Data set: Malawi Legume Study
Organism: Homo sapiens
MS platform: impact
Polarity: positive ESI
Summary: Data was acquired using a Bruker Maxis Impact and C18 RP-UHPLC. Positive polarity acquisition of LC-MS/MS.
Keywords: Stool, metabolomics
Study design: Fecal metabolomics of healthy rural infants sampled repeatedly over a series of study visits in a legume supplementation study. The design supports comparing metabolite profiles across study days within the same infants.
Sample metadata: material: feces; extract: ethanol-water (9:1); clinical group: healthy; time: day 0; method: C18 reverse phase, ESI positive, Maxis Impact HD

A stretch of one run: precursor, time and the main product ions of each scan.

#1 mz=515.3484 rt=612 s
90.977 ... 69% / 195.972 ... 44% / 211.089 ... 48% / 226.946 ... 67% / 235.051 ... 48% / 242.923 ... 48% / 262.963 ... 62% / 263.936 ... 46% / 266.942 ... 65% / 268.124 ... 52% / 281.145 ... 62% / 295.160 ... 50% / 301.929 ... 50% / 317.872 ... 62% / 331.944 ... 71% / 345.913 ... 60% / 378.904 ... 46% / 379.193 ... 90% / 399.929 ... 100% / 469.314 ... 46% / 471.395 ... 62% / 512.323 ... 44%

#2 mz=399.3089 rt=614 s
113.061 ... 6% / 123.042 ... 6% / 151.980 ... 6% / 152.011 ... 7% / 166.096 ... 6% / 177.094 ... 6% / 181.080 ... 8% / 184.063 ... 6% / 190.904 ... 11% / 195.976 ... 14% / 226.946 ... 15% / 233.023 ... 11% / 239.084 ... 6% / 246.115 ... 6% / 262.968 ... 10% / 288.048 ... 10% / 323.150 ... 10% / 349.272 ... 6% / 397.200 ... 19% / 397.263 ... 7% / 397.295 ... 12% / 399.311 ... 100%

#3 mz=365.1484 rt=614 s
80.942 ... 11% / 90.977 ... 50% / 108.988 ... 11% / 137.094 ... 15% / 158.964 ... 83% / 184.889 ... 18% / 187.112 ... 12% / 199.092 ... 10% / 226.952 ... 100% / 228.955 ... 12% / 230.004 ... 11% / 263.955 ... 10% / 265.101 ... 11% / 277.114 ... 15% / 294.947 ... 11% / 299.090 ... 15% / 320.829 ... 11% / 324.204 ... 11% / 339.241 ... 10% / 351.988 ... 14% / 363.212 ... 15% / 363.259 ... 21%

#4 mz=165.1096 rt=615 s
80.947 ... 2% / 81.042 ... 4% / 81.070 ... 2% / 82.067 ... 2% / 83.061 ... 3% / 84.065 ... 2% / 85.041 ... 3% / 107.968 ... 2% / 124.087 ... 100% / 125.069 ... 6% / 125.090 ... 6% / 126.086 ... 3% / 133.149 ... 3% / 147.090 ... 4% / 148.087 ... 9%

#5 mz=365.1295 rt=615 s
87.976 ... 10% / 90.976 ... 100% / 91.979 ... 7% / 105.009 ... 6% / 148.147 ... 10% / 158.964 ... 97% / 159.938 ... 6% / 163.003 ... 7% / 163.076 ... 7% / 171.095 ... 6% / 203.888 ... 8% / 226.897 ... 6% / 226.948 ... 93% / 237.110 ... 10% / 243.098 ... 14% / 291.154 ... 7% / 296.151 ... 7% / 321.202 ... 7% / 323.002 ... 10% / 335.162 ... 7% / 363.182 ... 17% / 363.233 ... 14%

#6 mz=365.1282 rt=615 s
90.976 ... 100% / 92.959 ... 7% / 135.074 ... 8% / 147.012 ... 12% / 158.965 ... 85% / 162.015 ... 13% / 164.085 ... 7% / 184.892 ... 6% / 226.953 ... 76% / 227.949 ... 12% / 231.061 ... 7% / 243.099 ... 7% / 249.184 ... 7% / 277.144 ... 13% / 296.032 ... 9% / 297.040 ... 8% / 303.160 ... 9% / 320.241 ... 7% / 359.873 ... 8% / 361.163 ... 8% / 363.172 ... 15% / 363.238 ... 16%

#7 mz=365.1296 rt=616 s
90.975 ... 100% / 108.992 ... 12% / 136.997 ... 8% / 158.964 ... 56% / 165.124 ... 7% / 169.044 ... 7% / 170.041 ... 11% / 220.099 ... 8% / 226.953 ... 48% / 233.014 ... 9% / 233.076 ... 9% / 235.963 ... 9% / 248.970 ... 8% / 253.146 ... 12% / 282.126 ... 8% / 285.062 ... 8% / 296.103 ... 8% / 307.272 ... 11% / 363.134 ... 15% / 363.178 ... 7% / 363.244 ... 11% / 363.299 ... 11%

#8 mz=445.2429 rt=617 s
166.063 ... 4% / 192.105 ... 4% / 195.967 ... 4% / 197.071 ... 6% / 213.984 ... 4% / 226.954 ... 4% / 233.024 ... 9% / 259.039 ... 4% / 263.953 ... 5% / 287.099 ... 6% / 291.207 ... 5% / 317.124 ... 4% / 347.305 ... 5% / 352.175 ... 5% / 389.155 ... 4% / 389.381 ... 4% / 399.224 ... 6% / 400.247 ... 9% / 443.231 ... 7% / 443.287 ... 8% / 443.337 ... 47% / 445.238 ... 100%

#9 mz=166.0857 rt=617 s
84.045 ... 3% / 85.052 ... 2% / 123.091 ... 2% / 124.086 ... 100% / 125.084 ... 9% / 126.082 ... 4% / 128.168 ... 3% / 149.086 ... 3% / 164.114 ... 3%

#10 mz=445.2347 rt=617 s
170.030 ... 17% / 175.036 ... 13% / 190.018 ... 20% / 195.972 ... 24% / 213.984 ... 30% / 226.954 ... 43% / 233.943 ... 15% / 234.019 ... 13% / 237.147 ... 12% / 241.035 ... 13% / 312.981 ... 13% / 331.942 ... 72% / 341.203 ... 12% / 342.831 ... 17% / 378.166 ... 13% / 389.157 ... 25% / 398.439 ... 13% / 399.234 ... 31% / 436.280 ... 16% / 443.219 ... 35% / 443.297 ... 61% / 443.328 ... 100%

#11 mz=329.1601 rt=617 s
87.975 ... 8% / 90.978 ... 14% / 123.039 ... 10% / 148.016 ... 8% / 167.099 ... 6% / 172.992 ... 7% / 175.060 ... 7% / 175.113 ... 7% / 192.026 ... 11% / 197.077 ... 6% / 202.997 ... 6% / 239.095 ... 7% / 241.149 ... 6% / 255.116 ... 7% / 284.135 ... 6% / 285.057 ... 7% / 286.981 ... 10% / 312.330 ... 6% / 314.157 ... 6% / 327.001 ... 6% / 327.383 ... 13% / 329.157 ... 100%

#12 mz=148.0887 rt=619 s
80.931 ... 4% / 105.002 ... 4% / 107.059 ... 4% / 110.058 ... 3% / 118.862 ... 3% / 123.964 ... 100% / 124.964 ... 6% / 133.960 ... 11% / 148.090 ... 10%

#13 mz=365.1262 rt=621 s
90.977 ... 90% / 104.999 ... 11% / 113.133 ... 12% / 133.103 ... 11% / 158.963 ... 76% / 160.964 ... 11% / 162.993 ... 12% / 168.042 ... 14% / 170.023 ... 28% / 186.097 ... 11% / 197.970 ... 11% / 206.184 ... 20% / 215.032 ... 13% / 219.098 ... 14% / 226.950 ... 100% / 237.097 ... 15% / 275.129 ... 11% / 277.140 ... 13% / 306.221 ... 12% / 317.213 ... 14% / 363.183 ... 23% / 363.255 ... 16%

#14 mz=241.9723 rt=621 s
83.028 ... 27% / 86.104 ... 32% / 87.977 ... 22% / 90.974 ... 53% / 106.947 ... 22% / 107.965 ... 63% / 133.971 ... 31% / 139.114 ... 31% / 159.056 ... 22% / 175.055 ... 19% / 183.136 ... 18% / 184.202 ... 24% / 185.891 ... 35% / 186.105 ... 40% / 195.969 ... 100% / 199.095 ... 27% / 200.123 ... 21% / 213.977 ... 55% / 225.128 ... 23%

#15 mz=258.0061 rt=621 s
83.059 ... 6% / 87.977 ... 10% / 90.976 ... 100% / 104.006 ... 9% / 105.014 ... 8% / 122.017 ... 9% / 138.059 ... 5% / 147.011 ... 4% / 148.014 ... 7% / 155.963 ... 12% / 190.016 ... 41% / 191.010 ... 5% / 231.132 ... 4%

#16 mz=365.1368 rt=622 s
90.976 ... 10% / 143.180 ... 2% / 152.003 ... 1% / 158.945 ... 2% / 158.963 ... 7% / 160.966 ... 1% / 162.998 ... 2% / 182.046 ... 1% / 191.054 ... 2% / 192.864 ... 2% / 226.954 ... 11% / 265.139 ... 1% / 293.143 ... 2% / 298.024 ... 1% / 299.150 ... 1% / 307.145 ... 2% / 318.067 ... 1% / 322.966 ... 2% / 363.121 ... 1% / 363.184 ... 2% / 363.220 ... 5% / 365.134 ... 100%

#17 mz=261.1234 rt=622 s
90.961 ... 29% / 90.975 ... 100% / 126.031 ... 100% / 210.247 ... 33%

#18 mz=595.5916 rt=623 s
90.976 ... 15% / 152.964 ... 11% / 158.962 ... 12% / 195.098 ... 12% / 195.969 ... 31% / 226.953 ... 37% / 233.025 ... 15% / 235.970 ... 20% / 236.136 ... 11% / 263.955 ... 24% / 296.137 ... 12% / 310.321 ... 24% / 331.938 ... 31% / 362.928 ... 14% / 368.952 ... 50% / 375.971 ... 12% / 386.763 ... 12% / 408.941 ... 14% / 427.061 ... 11% / 436.927 ... 17% / 504.923 ... 100% / 559.369 ... 16%

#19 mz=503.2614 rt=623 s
100.112 ... 51% / 151.111 ... 39% / 158.961 ... 35% / 162.999 ... 96% / 184.893 ... 35% / 233.027 ... 60% / 263.194 ... 36% / 295.066 ... 37% / 309.166 ... 35% / 323.988 ... 43% / 356.979 ... 35% / 368.997 ... 39% / 371.120 ... 50% / 393.059 ... 37% / 416.246 ... 36% / 432.200 ... 40% / 434.976 ... 47% / 437.001 ... 42% / 457.286 ... 76% / 501.243 ... 50% / 501.337 ... 100% / 501.372 ... 74%

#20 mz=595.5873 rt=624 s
89.059 ... 8% / 124.899 ... 9% / 158.967 ... 12% / 184.892 ... 10% / 195.970 ... 17% / 226.951 ... 22% / 235.964 ... 32% / 236.965 ... 9% / 263.960 ... 20% / 273.205 ... 7% / 300.956 ... 12% / 310.308 ... 7% / 331.942 ... 27% / 337.103 ... 11% / 368.948 ... 17% / 386.964 ... 20% / 417.185 ... 8% / 436.943 ... 12% / 459.039 ... 10% / 504.924 ... 100% / 537.531 ... 8% / 595.590 ... 8%

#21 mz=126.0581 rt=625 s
84.045 ... 100% / 123.054 ... 42% / 123.961 ... 32% / 124.090 ... 38%

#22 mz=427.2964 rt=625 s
90.978 ... 19% / 132.986 ... 6% / 147.009 ... 7% / 158.966 ... 13% / 189.015 ... 7% / 216.916 ... 11% / 226.948 ... 23% / 237.110 ... 13% / 255.120 ... 9% / 259.057 ... 7% / 289.059 ... 7% / 290.939 ... 9% / 303.130 ... 8% / 336.318 ... 8% / 361.126 ... 7% / 367.225 ... 11% / 383.235 ... 7% / 425.166 ... 7% / 425.215 ... 15% / 425.267 ... 16% / 425.496 ... 10% / 427.301 ... 100%

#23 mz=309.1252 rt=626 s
90.975 ... 75% / 158.986 ... 25% / 168.039 ... 40% / 174.990 ... 40% / 175.038 ... 34% / 195.961 ... 42% / 199.994 ... 29% / 213.983 ... 34% / 226.947 ... 25% / 237.109 ... 42% / 239.934 ... 34% / 242.924 ... 34% / 253.174 ... 29% / 263.958 ... 32% / 267.088 ... 29% / 270.273 ... 31% / 290.154 ... 32% / 307.114 ... 40% / 307.150 ... 71% / 307.190 ... 100%

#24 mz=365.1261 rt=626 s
80.021 ... 9% / 83.011 ... 12% / 90.975 ... 96% / 105.003 ... 10% / 123.040 ... 10% / 158.964 ... 76% / 162.999 ... 17% / 169.044 ... 14% / 171.037 ... 10% / 172.066 ... 8% / 223.091 ... 8% / 226.950 ... 100% / 227.124 ... 12% / 230.979 ... 8% / 231.093 ... 11% / 237.113 ... 9% / 247.089 ... 7% / 281.100 ... 10% / 293.128 ... 9% / 321.157 ... 13% / 347.189 ... 10% / 363.172 ... 11%

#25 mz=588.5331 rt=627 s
148.016 ... 8% / 188.119 ... 7% / 195.973 ... 16% / 226.948 ... 8% / 235.962 ... 10% / 247.094 ... 7% / 248.109 ... 8% / 250.973 ... 10% / 255.106 ... 7% / 259.213 ... 8% / 263.956 ... 12% / 287.887 ... 9% / 310.293 ... 8% / 316.194 ... 9% / 317.200 ... 12% / 332.309 ... 7% / 369.199 ... 8% / 426.917 ... 8% / 475.921 ... 8% / 494.900 ... 25% / 530.863 ... 14% / 588.541 ... 100%

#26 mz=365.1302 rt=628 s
87.976 ... 10% / 90.977 ... 83% / 124.086 ... 10% / 158.962 ... 23% / 159.973 ... 11% / 162.951 ... 12% / 163.075 ... 11% / 179.021 ... 8% / 195.975 ... 10% / 198.991 ... 10% / 216.923 ... 11% / 226.950 ... 100% / 230.988 ... 13% / 251.124 ... 10% / 263.206 ... 9% / 279.147 ... 9% / 280.180 ... 9% / 296.893 ... 9% / 303.153 ... 9% / 305.174 ... 8% / 363.163 ... 8% / 363.246 ... 9%

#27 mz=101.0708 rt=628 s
83.084 ... 2% / 84.038 ... 2% / 101.071 ... 100%

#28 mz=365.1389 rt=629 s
90.977 ... 15% / 91.981 ... 3% / 132.986 ... 1% / 139.081 ... 1% / 158.965 ... 24% / 170.028 ... 2% / 176.975 ... 1% / 193.084 ... 1% / 196.976 ... 1% / 220.135 ... 1% / 226.953 ... 20% / 227.955 ... 1% / 243.101 ... 1% / 275.156 ... 3% / 277.134 ... 1% / 299.201 ... 1% / 320.180 ... 2% / 363.134 ... 1% / 363.166 ... 2% / 363.212 ... 3% / 363.254 ... 3% / 365.137 ... 100%

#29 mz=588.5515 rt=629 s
95.049 ... 44% / 104.007 ... 42% / 133.082 ... 42% / 206.146 ... 42% / 213.984 ... 72% / 216.922 ... 42% / 217.953 ... 42% / 226.952 ... 64% / 234.995 ... 48% / 235.967 ... 84% / 315.190 ... 52% / 319.178 ... 50% / 335.157 ... 48% / 339.165 ... 48% / 386.978 ... 52% / 474.991 ... 44% / 494.898 ... 97% / 523.066 ... 50% / 545.018 ... 53% / 585.451 ... 100% / 586.421 ... 50% / 586.923 ... 45%

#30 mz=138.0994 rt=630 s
121.080 ... 5% / 138.103 ... 100%

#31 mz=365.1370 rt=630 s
90.976 ... 24% / 132.990 ... 2% / 147.011 ... 2% / 148.013 ... 2% / 158.967 ... 14% / 159.964 ... 2% / 168.043 ... 2% / 225.078 ... 2% / 226.952 ... 24% / 228.923 ... 2% / 229.110 ... 2% / 230.986 ... 2% / 231.120 ... 2% / 235.967 ... 2% / 243.097 ... 3% / 281.105 ... 2% / 284.151 ... 2% / 294.997 ... 2% / 305.170 ... 2% / 347.288 ... 2% / 363.217 ... 2% / 365.137 ... 100%
